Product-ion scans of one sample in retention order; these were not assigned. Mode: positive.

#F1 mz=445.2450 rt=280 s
strong (>30%): 427.3138 428.9700
medium (5-30%): 197.2302 300.3218 307.3607 325.2345 329.2908 343.3415 357.0982 374.0950 381.4082 383.1928 385.1891 385.9033 389.0521 403.0170 408.1806 409.2907

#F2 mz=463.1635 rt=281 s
strong (>30%): 407.0795
medium (5-30%): 275.0367 351.0305
weak (<5%): 188.9753 245.2601 253.0849 445.2702

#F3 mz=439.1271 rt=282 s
strong (>30%): 195.0327 383.1103
medium (5-30%): 313.1150 421.4053
weak (<5%): 165.0881 195.8127 283.1118 327.1792

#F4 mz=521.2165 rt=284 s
strong (>30%): 347.3476 395.2153 502.4454 503.4264
medium (5-30%): 264.2404 279.3296 280.2814 335.3646 375.2791 423.2258 447.3885 460.0407 460.7277 461.3646 484.0320 485.3231 504.3787 512.4482

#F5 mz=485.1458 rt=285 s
strong (>30%): 467.2881 468.3613
weak (<5%): 233.1663 440.2705 477.0211

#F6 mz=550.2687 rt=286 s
strong (>30%): 120.9833 125.0442 132.0249 164.9310 187.0624 199.9098 247.1733 258.9196 344.1595 355.8275 410.7434 430.7838 482.2969

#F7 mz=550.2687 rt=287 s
strong (>30%): 531.5153 532.5566
medium (5-30%): 237.2403 337.2740 452.1707 463.4532 486.5190 488.4750 489.5050 490.4500 491.4159 492.2971 507.2442 513.7235 514.3325 518.3051 533.5562 541.4639

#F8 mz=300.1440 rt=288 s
strong (>30%): 254.2559 282.1009 283.1104
medium (5-30%): 97.0834 166.9656 167.9416 171.0919 173.0802 199.9563 212.1209 226.0970 230.2737 240.1349 241.0447 242.1609 255.2806 257.2798 272.1830

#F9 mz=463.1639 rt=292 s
strong (>30%): 407.0624
medium (5-30%): 275.0212 351.0705
weak (<5%): 188.9126 245.2345 445.1263

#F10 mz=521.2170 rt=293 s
strong (>30%): 279.2462 347.2661 502.4952 503.3918 504.3436
medium (5-30%): 282.2659 329.2244 371.2300 379.2356 395.1717 423.0979 448.7783 457.2940 460.9879 463.2470 467.2850 485.4239 489.4182

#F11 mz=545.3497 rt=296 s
strong (>30%): 423.4046 485.1300 513.3284 527.3286
medium (5-30%): 249.2212 251.1159 307.1768 355.2404 391.4210 415.3493 425.3835 460.1523 460.8890 473.8569 482.7472 487.0254 528.4711 536.3933

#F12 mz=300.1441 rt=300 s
strong (>30%): 244.1855 282.2215 283.3050
medium (5-30%): 76.1030 123.0205 139.1768 151.0986 165.0075 214.2713 215.0645 223.1736 226.1800 237.1589 240.0912 241.1568 257.9970 269.2790 270.2986

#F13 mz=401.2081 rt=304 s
strong (>30%): 189.0020 245.0680
medium (5-30%): 301.1343 345.2256 383.3994
weak (<5%): 241.1266 245.8938 341.3491 343.2890 382.6577 392.9752

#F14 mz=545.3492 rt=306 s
strong (>30%): 485.0464 513.3945 527.3254
medium (5-30%): 209.0802 255.3168 313.1772 357.1432 423.3947 425.2433 433.5065 447.3586 482.1046 486.2265 487.2003 501.2605 502.5415 509.2148 528.2708

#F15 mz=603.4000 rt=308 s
strong (>30%): 155.0103 269.2267 287.2368 361.2734 441.2384
medium (5-30%): 116.8984 189.1643 197.9021 203.1803 245.2274 259.2438 306.3075 317.0633 368.9472 522.5251 547.2867 576.2805 590.0983

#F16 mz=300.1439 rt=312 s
strong (>30%): 282.2375 283.1684 284.1330
medium (5-30%): 106.1183 135.0881 138.1090 152.1391 205.0497 209.0384 215.0351 221.2019 225.1776 239.9968 241.1299 241.7304 254.2107 265.1976 273.1994

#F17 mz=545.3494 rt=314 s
strong (>30%): 419.2469 513.4658 527.1988 528.1791
medium (5-30%): 245.1213 307.6657 355.2325 357.1020 359.1793 409.0689 446.9766 457.2903 460.2076 471.2141 485.2020 487.3430 489.0237 536.2627

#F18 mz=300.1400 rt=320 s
strong (>30%): 282.2432 283.1557 300.1413
medium (5-30%): 155.0528 179.0937 192.0945 197.1541 240.1796 241.0746 242.1433 247.0706 257.2205 268.2122 284.0019
weak (<5%): 121.1124 157.1671 265.1587 290.7144

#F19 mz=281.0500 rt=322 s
strong (>30%): 207.2326 263.1743
medium (5-30%): 123.0360 151.0362 169.1543 189.2025 205.2308 206.2140 223.1549 235.0595 239.1639 245.2287 249.1962 253.2737 263.9563
weak (<5%): 85.0474 175.0286 193.1834

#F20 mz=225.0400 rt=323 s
strong (>30%): 179.0945 207.0774 208.9941
medium (5-30%): 82.9926 97.0965 123.1513 124.1439 137.0101 141.1869 149.1057 151.0247 165.0242 167.0136 169.1770 189.1754 197.1526 208.0950 211.1399

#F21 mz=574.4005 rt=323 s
strong (>30%): 104.1067 184.0732
medium (5-30%): 213.9844 413.7788 422.8152 493.7438 533.0673
weak (<5%): 96.0449 148.0160 170.9476 197.2062 201.1384 207.8119 252.1033 261.2345 472.0609 507.8375

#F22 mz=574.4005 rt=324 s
strong (>30%): 556.2868 557.1573
medium (5-30%): 183.9955 367.2338 385.3000 476.9595 485.1621 486.3146 488.9386 494.7776 511.0867 515.3538 530.8966 538.1447 539.3070 542.3359 555.3800 565.2239

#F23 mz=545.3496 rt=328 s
strong (>30%): 485.1818 527.2260
medium (5-30%): 209.0341 268.1679 357.2502 413.0589 419.1759 457.3116 458.0074 460.1654 471.0343 487.2754 501.3690 507.4103 509.2701 513.1486 528.2307 536.0521

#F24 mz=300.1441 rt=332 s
strong (>30%): 282.1680 283.2135
medium (5-30%): 83.0611 136.9548 141.1112 150.9273 168.2104 177.1734 183.1567 208.1929 215.0202 225.1889 240.1142 241.0387 243.2468 244.1537 247.1409
weak (<5%): 124.0295

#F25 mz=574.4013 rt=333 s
strong (>30%): 104.1067 184.0734
medium (5-30%): 102.1267 170.0457 170.9437 213.9857 265.7629 493.7439 531.7798 533.0659 556.5480

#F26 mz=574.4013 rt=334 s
strong (>30%): 556.4066 557.3074 574.4029
medium (5-30%): 184.0571 399.3959 485.2275 487.3752 489.3290 490.3618 507.3504 510.7091 512.6215 515.1616 516.2380 538.3143 542.4186 555.5743 558.2767

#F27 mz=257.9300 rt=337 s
strong (>30%): 199.1984 240.1799 241.0853
medium (5-30%): 135.1059 176.0176 179.0560 183.1043 187.0997 187.7965 196.1148 198.1332 199.9369 211.0954 216.1222 217.1982 226.0849 228.1833 239.2195

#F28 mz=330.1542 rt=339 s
strong (>30%): 330.1556
medium (5-30%): 145.1044 186.0581
weak (<5%): 165.1139 207.1241 258.0976 268.2635 269.2668

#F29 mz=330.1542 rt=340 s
strong (>30%): 207.0331 268.3277 269.1931
medium (5-30%): 186.1278 201.0431 258.1364 271.1778 272.1320 284.1584 286.1373 288.1055 302.1243 312.1982 313.1629
weak (<5%): 186.9616 238.0124 266.9579 298.3012

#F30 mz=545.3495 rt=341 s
strong (>30%): 184.1902 527.3516
medium (5-30%): 122.9213 145.1619 179.0150 186.2064 209.1774 341.1312 355.2448 357.0593 431.3777 433.2167 456.1099 485.2003 487.2260 489.1851 526.3790 528.3325

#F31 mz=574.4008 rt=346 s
strong (>30%): 555.5417 556.3279 557.2582
medium (5-30%): 389.3342 438.2438 444.3857 455.1053 487.2354 488.2631 494.9319 504.2519 513.8928 515.1016 516.1448 524.5594 539.0370 541.3220 542.2943

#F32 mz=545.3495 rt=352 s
strong (>30%): 484.8168 527.5121 536.5662
medium (5-30%): 184.1074 223.2306 283.0975 339.2910 351.2731 371.2438 409.4072 424.2563 431.4919 464.0449 469.2792 486.8295 507.1944 526.6724 528.3801

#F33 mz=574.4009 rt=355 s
strong (>30%): 431.0776 451.2465 452.2776 487.2544 488.2673 555.4493 556.3375 557.3286
medium (5-30%): 277.1556 399.3148 419.3438 420.2881 444.4969 485.2030 488.9806 510.9469 529.8146 542.4556

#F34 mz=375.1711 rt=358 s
strong (>30%): 263.0468 319.1093 375.1723

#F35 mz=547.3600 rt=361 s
strong (>30%): 487.3048 488.2789 515.4355 529.5323 530.3546 538.3006
medium (5-30%): 284.8458 295.2545 384.4085 405.4821 411.1844 432.2855 448.9775 489.2576 511.4299 528.8841 533.1877 538.9675

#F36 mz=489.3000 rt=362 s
strong (>30%): 433.1628 472.2563
medium (5-30%): 376.1345 377.1153 432.2133
weak (<5%): 431.3368 471.2166

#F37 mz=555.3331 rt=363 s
strong (>30%): 537.2783
medium (5-30%): 305.7460 313.2822 322.0411 325.2890 341.2977 425.2117 457.1143 460.0697 470.0989 493.1147 495.3016 497.1206 508.9563 519.2138 538.3165 546.8572 547.4749

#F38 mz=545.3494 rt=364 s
strong (>30%): 314.9397 509.3442 526.4061 527.3204
medium (5-30%): 177.1058 184.0613 340.9207 361.2859 367.2835 369.0130 411.0964 482.1553 483.1363 484.4418 485.2036 502.4006 503.7195 515.4656

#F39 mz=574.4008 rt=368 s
strong (>30%): 515.1683 555.7305 556.4369 557.3891
medium (5-30%): 375.1105 377.1533 455.1157 457.8313 481.1673 485.3743 488.3855 489.1010 490.0238 501.7989 510.1812 511.1083 513.9969 516.5396

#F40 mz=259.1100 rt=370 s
strong (>30%): 203.0468 259.1104
weak (<5%): 105.0332

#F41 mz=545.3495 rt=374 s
strong (>30%): 183.9786 527.2781
medium (5-30%): 184.9921 484.1204 485.1194 526.2967 528.3740
weak (<5%): 341.1139 355.2569 358.1696 371.3230 409.2084 415.2307 460.8819 471.1905 481.2911 509.3414 513.2975

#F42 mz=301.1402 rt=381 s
strong (>30%): 301.1429
medium (5-30%): 240.2322
weak (<5%): 106.0649

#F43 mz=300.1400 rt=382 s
strong (>30%): 282.2717 283.2644 284.0941
medium (5-30%): 114.0684 120.1557 161.1497 167.0871 199.1726 203.2034 216.1797 225.1934 226.1186 240.2145 244.1590 245.1712 264.0838 272.1955 285.1640

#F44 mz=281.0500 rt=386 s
strong (>30%): 207.0798 263.0906
medium (5-30%): 147.0868 149.0627 150.0443 151.0211 169.1922 175.0989 191.0904 193.2225 203.1991 205.2586 206.1408 221.1332 222.2749 223.1892 245.2054 253.1689

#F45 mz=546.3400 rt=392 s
strong (>30%): 184.0733 185.0769
medium (5-30%): 186.0777 546.3466
weak (<5%): 104.1068 528.3378

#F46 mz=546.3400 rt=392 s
strong (>30%): 184.0241 185.0244 527.3507 528.3412
medium (5-30%): 186.0511 529.3393
weak (<5%): 124.9625 485.3090 526.4184

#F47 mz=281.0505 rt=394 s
strong (>30%): 207.0671 263.2814 267.0613
medium (5-30%): 147.1006 149.0332 151.1954 157.0694 206.0242 221.1712 235.2627 239.1406 268.0512 268.9073
weak (<5%): 136.9749 163.0181 225.1367

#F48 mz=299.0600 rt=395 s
strong (>30%): 283.0484
medium (5-30%): 149.0870 151.8582 207.9636 275.7602 290.7485

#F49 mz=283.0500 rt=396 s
strong (>30%): 247.2544 265.2756 266.8674
medium (5-30%): 89.0489 168.9524 177.1156 205.2172 221.2406 237.1685 254.2441 264.0250 268.7316 270.0880
weak (<5%): 125.0756 183.0703 185.1038 199.1849 251.0705

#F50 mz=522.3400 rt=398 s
strong (>30%): 184.0732 185.0768
medium (5-30%): 186.0775
weak (<5%): 104.1068 504.3345 522.3452

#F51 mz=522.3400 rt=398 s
strong (>30%): 184.0377 184.9907 504.2833
medium (5-30%): 186.0019 503.3051
weak (<5%): 502.3027

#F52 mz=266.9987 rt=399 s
strong (>30%): 129.0730 145.1043 160.9234 183.0917 249.9885 250.9998

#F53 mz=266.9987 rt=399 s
strong (>30%): 169.1516 175.9950 211.0093 249.1806 257.7274
medium (5-30%): 90.9869 123.1104 128.9837 137.1577 145.0905 152.8569 155.0833 184.0797 203.1389 206.2098 207.2137 222.2538 240.0566

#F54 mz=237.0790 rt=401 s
strong (>30%): 104.0963 219.1717
medium (5-30%): 81.0139 97.1201 135.0901 139.1550 149.0346 159.0612 177.0341 179.1067 191.1278 195.2412 201.1899 205.2057 218.2434
weak (<5%): 99.1034 171.0801 187.1180

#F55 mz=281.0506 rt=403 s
strong (>30%): 206.1037 207.0574 221.1379 263.2917
medium (5-30%): 109.0937 111.1064 123.1137 125.0210 149.1757 150.9218 152.8078 155.0921 161.1830 189.1407 235.0219 243.1740 265.0400 269.0014

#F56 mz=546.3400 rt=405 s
strong (>30%): 104.1068 184.0734 185.0770
medium (5-30%): 105.1102 186.0777 528.3349 546.3458
weak (<5%): 124.9996 167.9798 485.2040

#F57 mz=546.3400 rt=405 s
strong (>30%): 527.3554 528.3362 529.3324
medium (5-30%): 184.0341 185.0248
weak (<5%): 186.0315 485.2043 526.3375

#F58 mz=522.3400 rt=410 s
strong (>30%): 104.1068 184.0733 185.0769
medium (5-30%): 105.1101 186.0777 504.3357 522.3459
weak (<5%): 339.2807

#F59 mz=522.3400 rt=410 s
strong (>30%): 504.3231
medium (5-30%): 184.0452 185.0388 186.0447 503.3461
weak (<5%): 502.3512

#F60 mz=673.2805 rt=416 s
strong (>30%): 561.1568 617.2200
medium (5-30%): 198.9924 331.0861 387.1489 505.0947 673.2822

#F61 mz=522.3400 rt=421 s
strong (>30%): 104.1068 184.0733 185.0770 461.2040
medium (5-30%): 105.1102 167.9798 186.0777 504.3362 522.3453
weak (<5%): 479.2144

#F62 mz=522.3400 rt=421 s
strong (>30%): 461.1875 504.3251
medium (5-30%): 184.0075 185.0243
weak (<5%): 186.0081 502.3119 503.3536

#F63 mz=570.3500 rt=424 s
strong (>30%): 183.9873 510.1872 552.2374
medium (5-30%): 511.1763 553.2909
weak (<5%): 371.1039 509.1830

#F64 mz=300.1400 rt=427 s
strong (>30%): 282.2224 283.2608
medium (5-30%): 109.0143 198.1370 199.1148 222.2139 226.2159 228.2602 237.1444 240.2702 242.1048 254.2019 284.1587
weak (<5%): 184.1962 190.9555 219.0266 258.1555 290.1182

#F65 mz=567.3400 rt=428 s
strong (>30%): 455.2060 509.2398
medium (5-30%): 456.2179 507.2915 508.3336 549.3031
weak (<5%): 267.2372 375.3605 385.3827 550.2355

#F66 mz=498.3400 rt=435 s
strong (>30%): 184.0731 185.0768 186.0776
weak (<5%): 104.1068 480.3342 498.3439

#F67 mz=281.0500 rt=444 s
strong (>30%): 207.0531 263.2970
medium (5-30%): 123.0938 149.0168 151.0172 155.0730 169.1319 197.0386 205.0570 206.0744 211.2016 221.1864 223.1369 235.2859 239.0160 245.2548 249.2293 264.2993

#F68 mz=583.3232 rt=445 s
strong (>30%): 184.0734 185.0764 498.2570
medium (5-30%): 98.9834 104.1072 127.1183 155.0105 179.9634 186.0785 229.9909 237.2691 333.8606 341.3018 365.1761 428.4132 452.0684

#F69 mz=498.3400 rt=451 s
strong (>30%): 104.1068 184.0732 185.0768
medium (5-30%): 105.1101 186.0777 480.3347 498.3455
weak (<5%): 315.2800

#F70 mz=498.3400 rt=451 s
strong (>30%): 184.0150 479.3054 480.2878
medium (5-30%): 104.0173 185.0074 186.0078 478.4549
weak (<5%): 105.0354

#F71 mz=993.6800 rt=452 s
strong (>30%): 104.1068 184.0733 496.3402 497.3432 498.3454
medium (5-30%): 105.1101 185.0769 186.0776 478.3297 479.3326 480.3354
weak (<5%): 124.9997 258.1100

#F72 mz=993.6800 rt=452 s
strong (>30%): 496.2684 497.2589 498.2332 600.3474
medium (5-30%): 478.2809 479.2662 480.2625 511.2775 599.3303 601.3668
weak (<5%): 510.2679 512.2815 934.5123

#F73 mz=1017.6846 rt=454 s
strong (>30%): 184.0733
medium (5-30%): 104.1068 496.3401 522.3557
weak (<5%): 124.9998 478.3296

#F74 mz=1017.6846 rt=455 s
strong (>30%): 496.2797 522.2442 625.3537
medium (5-30%): 478.2498 504.2603 510.3647 536.2908 679.3079
weak (<5%): 958.5522

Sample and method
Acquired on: LTQ Velos ETD
Method: LC-MS/MS lipidomics, positive mode
Run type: pooled QC
Study: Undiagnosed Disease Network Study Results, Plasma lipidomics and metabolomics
